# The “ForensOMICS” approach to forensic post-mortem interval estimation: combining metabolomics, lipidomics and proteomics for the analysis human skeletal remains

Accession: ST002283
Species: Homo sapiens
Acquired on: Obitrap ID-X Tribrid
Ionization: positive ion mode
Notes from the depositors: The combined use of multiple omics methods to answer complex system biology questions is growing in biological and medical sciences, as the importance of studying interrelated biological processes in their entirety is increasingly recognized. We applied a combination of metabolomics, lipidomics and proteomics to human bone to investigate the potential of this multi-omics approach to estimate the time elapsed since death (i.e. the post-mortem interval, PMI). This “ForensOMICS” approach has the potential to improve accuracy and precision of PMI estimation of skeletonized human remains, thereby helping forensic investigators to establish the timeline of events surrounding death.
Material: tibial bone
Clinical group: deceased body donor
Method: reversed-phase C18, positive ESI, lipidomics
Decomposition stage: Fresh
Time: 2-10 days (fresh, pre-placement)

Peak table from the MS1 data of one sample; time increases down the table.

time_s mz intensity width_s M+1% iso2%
503 841.617 5.5e5 5 - -
504 738.626 2.3e6 12 - -
504 369.353 1.8e6 5 - -
504 829.618 9.3e5 14 - -
504 771.576 1.0e6 8 - -
504 753.975 7.6e5 36 - -
505 1155.972 8.2e5 3 70 -
506 928.763 2.3e6 9 85 -
506 994.756 2.3e6 8 84 -
506 957.791 9.6e5 24 - -
506 708.579 7.7e5 14 - -
506 657.469 5.8e5 2 - -
506 888.614 5.8e5 11 - -
507 616.501 1.9e6 7 - -
507 857.690 1.2e6 7 - -
507 844.669 1.1e6 5 - -
507 716.606 9.6e5 3 - -
507 1181.989 8.0e5 4 99 -
507 508.327 7.5e5 14 - -
507 887.735 7.0e5 17 - -
508 700.611 1.4e6 4 48 -
508 668.986 6.5e5 7 - -
509 882.701 1.6e6 9 - -
509 733.559 1.2e6 4 38 -
509 828.718 1.0e6 8 - -
509 788.645 9.4e5 9 - -
509 747.572 9.3e5 7 - -
509 683.485 8.3e5 5 - -
509 910.126 6.4e5 15 - -
509 593.516 6.2e5 8 - -
509 880.688 5.8e5 3 - -
509 776.575 6.3e5 19 - -
509 841.526 5.7e5 6 - -
511 1081.804 2.4e6 8 - -
511 827.715 2.1e6 9 - -
511 883.703 1.9e6 19 - -
511 908.789 1.8e6 14 49 -
511 731.582 1.5e6 5 48 -
511 886.727 1.0e6 19 - -
511 982.790 9.9e5 61 - -
